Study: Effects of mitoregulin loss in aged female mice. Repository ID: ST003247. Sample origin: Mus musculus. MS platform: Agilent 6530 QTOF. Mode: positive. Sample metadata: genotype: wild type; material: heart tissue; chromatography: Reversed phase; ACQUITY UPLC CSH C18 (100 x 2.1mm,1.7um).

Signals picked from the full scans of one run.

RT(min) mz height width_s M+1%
7.32 692.559 1.6e4 7 41
7.32 603.535 4.3e3 12 -
7.32 1470.122 2.3e3 4 50
7.32 1488.042 2.0e3 5 73
7.32 738.516 1.8e3 9 47
7.33 1505.169 2.9e3 3 -
7.34 1532.103 2.9e4 7 97
7.34 718.544 1.5e4 4 -
7.34 910.642 1.9e3 8 -
7.35 1464.043 1.6e4 6 91
7.36 750.748 2.3e4 3 -
7.36 849.646 1.3e4 8 60
7.36 1518.054 6.9e3 6 -
7.36 1021.620 5.5e3 6 68
7.36 730.547 4.9e3 6 51
7.36 1494.085 4.3e3 6 96
7.36 1531.108 3.7e3 10 -
7.36 837.076 2.1e3 7 -
7.39 605.317 1.4e4 6 37
7.39 619.441 3.1e3 7 110
7.39 802.578 2.8e3 14 -
7.39 928.657 2.7e3 6 101
7.40 1024.622 1.9e3 10 48
7.41 865.652 1.4e4 6 54
7.41 1490.060 9.5e3 6 96
7.41 517.888 7.4e3 11 64
7.41 1520.094 4.6e3 7 79
7.41 433.332 4.1e3 7 60
7.42 718.575 2.2e4 8 43
7.42 1034.762 7.1e3 11 70
7.42 1588.141 3.0e3 8 -
7.42 475.379 2.0e3 9 -
7.44 396.420 1.3e4 6 32
7.44 1209.783 6.2e3 6 74
7.44 483.525 3.9e3 6 34
7.44 391.285 2.7e3 21 31
7.45 861.640 1.5e4 6 50
7.45 1517.089 1.2e4 6 51
7.45 1570.109 1.2e4 7 101
7.45 702.495 8.2e3 6 91
7.45 703.562 6.1e3 6 -
7.45 1580.112 5.8e3 8 88
7.45 844.616 3.9e3 6 -
7.45 1564.111 3.8e3 10 -
7.45 1403.976 2.8e3 5 76
7.45 497.540 2.6e3 6 42
7.45 839.575 2.1e3 6 -
7.46 875.665 9.6e3 7 61
7.46 647.459 4.2e3 6 51
7.46 656.526 3.5e3 5 44
7.46 1579.115 3.5e3 8 -
7.46 1596.133 3.1e3 7 97
7.46 468.666 2.1e3 6 78
7.47 1192.801 4.2e3 5 90
7.47 838.590 4.0e3 4 -
7.47 432.243 2.6e3 22 31
7.47 376.298 2.1e3 31 -
7.47 733.574 2.1e3 4 -
7.48 522.598 5.2e3 6 40
7.48 186.057 3.1e3 6 -
7.48 1590.130 2.0e3 4 -
7.48 502.317 1.9e3 4 41
7.50 224.128 6.4e3 11 -
7.50 1569.130 6.0e3 8 -
7.50 1547.116 4.7e3 9 -
7.50 844.600 3.5e3 4 -
7.50 151.096 3.0e3 21 -
7.50 1162.770 2.9e3 6 76
7.50 194.117 2.6e3 22 -
7.50 222.112 2.6e3 23 -
7.50 415.212 2.6e3 22 -
7.50 763.551 2.3e3 7 -
7.50 256.176 2.3e3 23 -
7.51 118.086 1.1e4 9 10
7.51 195.122 9.5e3 24 12
7.51 239.149 8.0e3 24 -
7.51 288.289 6.3e3 23 19
7.51 134.117 5.9e3 11 -
7.51 788.539 5.9e3 4 -
7.51 801.082 5.5e3 4 126
7.51 534.392 4.8e3 4 95
7.51 828.557 4.2e3 6 -
7.51 300.201 4.0e3 24 -
7.51 1264.893 3.9e3 3 116
7.51 1278.907 3.1e3 3 81
7.51 344.228 2.7e3 24 -
7.51 316.320 2.7e3 23 21
7.52 672.547 4.7e3 3 48
7.52 658.532 4.6e3 4 -
7.52 1199.778 3.5e3 3 79
7.52 283.175 3.2e3 6 30
7.53 571.427 4.7e3 4 -
7.53 850.629 3.3e3 4 -
7.54 1628.195 1.9e4 4 96
7.54 1606.174 1.3e4 4 98
7.54 954.606 1.3e4 5 58
7.54 711.567 1.2e4 5 41
7.54 821.621 1.2e4 6 -
7.54 1576.156 9.0e3 3 92
7.54 800.567 7.6e3 6 -
7.54 872.558 7.0e3 5 59
7.54 1638.175 6.0e3 3 94
7.54 1618.174 4.2e3 7 98
7.54 1624.143 2.9e3 3 93
7.55 1600.133 1.6e4 4 92
7.55 1690.173 9.3e3 10 121
7.55 845.595 8.3e3 11 94
7.55 935.720 4.1e3 12 69
7.55 1262.390 4.0e3 8 151
7.55 1656.197 2.8e3 3 -
7.57 1679.183 3.8e3 8 218
7.58 1644.189 1.0e4 9 101
7.59 842.586 6.3e3 5 -
7.59 149.142 5.3e3 4 -
7.59 149.029 5.1e3 4 -
7.59 149.255 4.2e3 4 -
7.59 148.915 4.1e3 4 -
7.60 838.064 1.7e4 6 -
7.63 1565.197 2.5e4 7 97
7.64 1694.205 9.7e3 6 111
7.65 859.593 2.7e3 7 -
7.65 632.524 2.3e3 5 -
7.66 754.544 2.4e4 6 46
7.66 1626.151 1.1e4 8 98
7.66 1458.088 3.9e3 4 104
7.67 840.609 5.1e3 9 -
7.67 1465.168 4.0e3 5 94
7.67 1629.671 3.2e3 4 71
7.67 979.610 3.1e3 6 73
7.67 849.625 2.4e3 8 -
7.67 1631.175 2.1e3 4 -
7.68 1484.105 1.4e4 5 85
7.68 753.590 1.1e4 5 -
7.68 780.568 1.0e4 5 45
7.68 1590.141 5.5e3 6 -
7.68 1212.877 2.6e3 4 82
7.68 1500.092 2.4e3 4 89
7.70 756.552 2.1e4 6 -
7.70 796.079 3.0e3 4 -
7.70 1643.179 2.7e3 5 -
7.70 831.575 2.5e3 8 -
7.70 873.561 2.5e3 6 -
7.71 718.574 4.5e3 7 51
7.71 1593.175 4.1e3 9 -
7.71 848.619 4.1e3 5 -
7.71 1612.152 3.7e3 6 49
7.71 1506.124 2.0e3 4 73
7.72 1491.173 5.0e3 6 95
7.72 195.122 4.5e3 9 -
7.72 964.652 4.3e3 5 69
7.72 1508.114 2.4e3 6 85
7.72 1175.865 2.1e3 3 -
7.73 1510.119 1.6e4 6 98
7.73 1616.156 6.2e3 6 101
7.73 809.086 3.7e3 6 -
7.73 647.459 2.8e3 6 -
7.73 1005.624 2.7e3 6 71
7.73 134.117 2.5e3 7 -
7.74 118.122 1.6e4 8 -
7.74 1536.134 1.2e4 5 93
7.74 1534.125 5.0e3 6 92
7.74 767.571 3.9e3 5 -
7.74 1516.124 3.9e3 6 -
7.74 800.590 3.7e3 5 105
7.74 1533.136 2.8e3 5 -
7.74 300.201 2.3e3 8 -
7.74 1529.140 2.3e3 6 113
7.74 1188.370 2.1e3 4 168
7.74 1199.866 1.9e3 3 82
7.76 822.602 2.8e4 7 53
7.76 130.159 1.4e4 9 -
7.76 1517.189 1.3e4 4 94
7.76 1542.140 1.1e4 5 103
7.76 772.079 7.5e3 4 -
7.76 706.574 5.8e3 6 49
7.76 779.584 5.4e3 4 -
7.76 239.149 3.9e3 9 -
7.76 847.686 3.9e3 5 -
7.76 1151.367 3.4e3 4 121
7.76 709.502 3.4e3 5 100
7.76 975.716 2.6e3 6 53
7.76 1583.160 2.5e3 4 -
7.76 224.128 2.1e3 7 -
7.77 780.587 1.2e4 5 48
7.77 1460.104 7.5e3 4 93
7.77 730.546 7.4e3 5 -
7.77 828.605 2.0e3 11 61
7.78 753.575 1.9e4 5 -
7.78 1575.134 6.8e3 4 59
7.78 1567.167 4.6e3 7 -
7.78 534.391 2.2e3 4 89
7.79 1526.121 8.4e3 6 79
7.79 930.608 2.7e3 5 -
7.80 1644.191 2.1e4 6 109
7.80 1626.148 2.0e4 11 100
7.80 682.542 1.9e4 5 43
7.80 1492.077 4.1e3 3 84
7.80 1557.120 3.4e3 5 -
7.84 812.966 2.9e4 8 -
7.84 119.324 4.3e3 6 -
7.84 121.198 2.3e3 6 -
7.84 121.300 1.9e3 6 -
7.85 794.911 2.5e4 7 -
7.85 1606.141 1.8e4 9 -
7.85 117.256 8.4e3 5 -
7.85 117.360 7.8e3 5 -
7.85 117.462 5.9e3 4 -
7.85 119.118 5.7e3 5 -
7.85 119.221 5.1e3 6 -
7.85 117.566 4.6e3 5 -
7.85 209.253 4.2e3 6 -
7.85 119.014 4.1e3 6 -
7.85 117.051 3.9e3 5 -
7.85 208.996 3.1e3 6 -
7.85 651.537 2.7e3 9 58
7.85 117.670 2.7e3 4 -
7.85 209.126 2.6e3 5 -
7.85 120.990 2.5e3 7 -
7.85 209.381 2.5e3 4 -
7.85 121.093 2.4e3 4 -
7.85 120.886 2.4e3 6 -
7.85 118.912 2.3e3 6 -
7.85 119.531 2.3e3 6 -
7.86 117.151 8.4e3 4 -
7.86 209.510 2.6e3 5 -
7.86 844.587 1.9e3 4 -
7.89 726.545 2.4e4 11 43
7.89 893.676 8.7e3 11 63
7.89 1518.094 3.7e3 7 97
7.89 979.574 2.1e3 6 70
7.89 1148.831 2.1e3 6 69
7.90 1672.224 1.0e4 6 94
7.90 879.660 9.0e3 11 64
7.90 1610.124 8.8e3 5 96
7.90 1659.211 2.7e3 7 -
7.90 850.471 2.0e3 6 58
7.91 538.520 1.3e4 6 38
7.91 1607.110 9.7e3 9 54
7.91 520.508 3.6e3 5 44
7.91 574.921 2.5e3 6 72
7.92 862.633 1.6e4 8 -
7.92 815.555 1.5e4 9 -
7.92 1070.643 1.2e4 7 83
7.92 779.609 1.2e4 20 58
7.92 1084.658 6.0e3 6 88
7.92 1542.092 5.7e3 6 87
7.92 816.570 5.0e3 10 -
7.92 605.552 3.9e3 6 47
7.92 1650.182 3.5e3 4 66
7.92 1569.136 3.4e3 11 -
7.92 702.549 3.3e3 6 -
7.92 1654.194 3.1e3 8 97
7.92 1642.171 2.5e3 16 -
7.92 390.312 2.4e3 18 -
7.92 703.571 2.2e3 22 52
7.92 799.581 2.1e3 6 -
7.93 832.585 2.4e4 10 54
7.93 692.523 1.1e4 6 39
7.93 858.599 9.1e3 8 52
7.93 1206.802 5.9e3 6 87
7.93 756.583 4.0e3 7 -
7.93 938.613 3.0e3 6 61
7.93 1005.585 2.8e3 7 55
7.95 733.621 2.2e4 7 -
7.95 1624.203 1.9e4 11 -
7.95 1625.186 7.8e3 9 -
7.95 746.612 3.4e3 6 -
7.95 1520.160 3.0e3 6 -
7.95 817.586 1.8e3 21 -
7.96 1600.162 1.1e4 7 -
7.96 1547.180 1.0e4 7 54
7.96 785.596 4.1e3 23 -
7.97 1601.145 9.3e3 6 -
7.97 1536.136 4.5e3 5 92
7.97 728.573 4.0e3 5 50
7.97 1510.089 2.8e3 7 90
7.98 780.576 7.8e3 4 -
7.98 887.720 4.5e3 7 58
7.98 781.568 4.3e3 4 -
7.98 1036.660 2.3e3 7 58
7.98 582.509 2.2e3 7 -
7.99 788.958 2.1e4 6 -
7.99 1594.171 9.3e3 5 98
7.99 840.598 7.9e3 4 49
7.99 798.096 6.8e3 6 20
7.99 1504.132 6.0e3 6 99
7.99 1592.153 3.2e3 17 102
7.99 810.092 2.5e3 7 -
7.99 1190.386 2.5e3 4 144
7.99 1583.161 2.5e3 4 -
7.99 1609.173 2.4e3 6 -
7.99 802.585 2.4e3 8 58
7.99 789.168 2.3e3 6 -
7.99 1201.378 2.0e3 4 136
7.99 1598.660 1.8e3 5 98
8.00 844.620 5.7e3 8 59
8.00 873.700 3.1e3 8 -
8.00 876.576 2.2e3 4 55
8.00 721.553 2.1e3 4 -
8.00 659.979 2.0e3 25 51
8.00 1643.176 2.0e3 19 -
8.02 1634.208 2.1e4 5 100
8.02 1640.161 3.4e3 13 87
8.02 1658.204 3.1e3 6 -
8.02 1660.213 2.1e3 7 68
8.02 828.578 2.1e3 10 61
8.03 1577.137 8.5e3 4 -
8.03 871.605 6.3e3 5 37
8.03 1586.131 4.4e3 9 -
8.03 1583.129 2.9e3 8 -
8.03 1638.186 2.5e3 6 -
8.04 564.536 8.3e3 6 41
8.04 708.557 2.0e3 9 49
8.05 738.544 1.5e4 6 42
8.05 758.581 1.4e4 13 -
8.05 1486.096 6.4e3 6 98
8.05 1531.171 2.0e3 12 -
8.06 1616.161 1.6e4 6 103
8.06 658.541 7.6e3 8 -
8.06 698.593 4.6e3 6 48
8.06 874.636 3.5e3 6 57
8.08 1528.130 3.7e3 9 87
8.08 659.531 3.6e3 5 -
8.08 1587.133 3.6e3 6 -
8.08 1532.134 2.3e3 6 -
8.08 1034.763 1.9e3 53 -
8.09 1558.089 1.7e4 6 100
8.09 772.612 1.7e4 4 -
8.09 855.659 1.3e4 7 62
8.09 869.674 1.0e4 7 -
8.09 765.563 7.7e3 6 -
8.09 870.646 7.4e3 4 -
8.09 627.536 2.1e3 6 54
8.09 1533.111 2.1e3 6 93
8.10 608.525 8.1e3 8 41
8.10 391.286 2.6e3 18 36
8.10 632.526 2.0e3 6 48
8.10 799.611 1.9e3 4 -
8.11 684.557 1.6e4 5 46
8.11 1574.120 5.5e3 4 89
8.11 740.550 3.1e3 9 41
8.11 1516.132 3.0e3 6 83
8.11 831.575 2.6e3 68 -
8.11 624.422 2.4e3 7 89
8.12 1023.636 2.6e4 6 65
8.12 797.617 2.3e4 8 -
8.12 846.636 8.7e3 7 55
8.12 1513.127 7.4e3 10 67
8.12 1542.125 3.8e3 11 90
8.12 754.605 2.6e3 16 39
8.12 881.672 1.9e3 6 49
8.13 816.566 7.7e3 4 49
8.13 517.887 2.3e3 18 67
8.15 130.159 2.6e4 16 10
8.15 1604.159 1.3e4 5 94
8.15 195.122 9.0e3 16 -
8.15 842.608 5.8e3 5 41
8.15 1630.176 4.7e3 6 87
8.15 1626.152 3.6e3 5 94
8.15 884.614 3.3e3 4 60
8.15 843.610 3.0e3 8 -
8.15 151.096 2.8e3 16 -
8.15 186.057 2.7e3 12 -
8.15 1600.140 2.1e3 10 -
8.15 1597.163 2.0e3 6 101
8.16 1512.109 7.0e3 9 -
8.16 1646.197 2.4e3 4 80
8.16 559.517 2.2e3 4 -
8.16 841.631 2.1e3 9 -
8.16 875.590 2.0e3 4 53
8.16 851.093 2.0e3 6 61
8.16 1182.798 1.9e3 6 82
8.17 1672.218 5.0e3 4 105
8.17 1648.216 4.4e3 4 93
8.17 1610.162 3.3e3 13 92
8.17 1583.156 2.6e3 3 -
8.17 742.568 2.1e3 13 60
8.17 1567.126 1.9e3 11 -
8.18 1544.107 1.2e4 6 94
8.18 1431.002 1.0e4 5 87
8.18 1499.064 2.4e3 6 82
8.18 1634.154 2.3e3 4 -
8.18 1587.158 2.0e3 9 -
8.19 1612.166 1.4e4 6 99
8.19 1570.131 3.9e3 9 86
8.19 1488.119 2.6e3 7 -
8.19 1457.017 2.6e3 6 71
8.19 714.541 2.5e3 8 60
8.19 1455.000 2.0e3 9 88
8.21 1588.163 8.1e3 7 100
8.21 1429.020 5.6e3 11 57
8.21 1550.141 3.4e3 9 93
8.22 1520.112 2.1e4 6 104
8.22 1407.003 1.5e4 6 93
8.22 1221.963 1.2e4 5 82
8.22 739.551 4.8e3 10 -
8.22 829.678 3.3e3 9 56
8.22 1497.110 1.9e3 6 -
8.22 1496.126 1.9e3 6 -
8.23 682.696 2.2e4 6 -
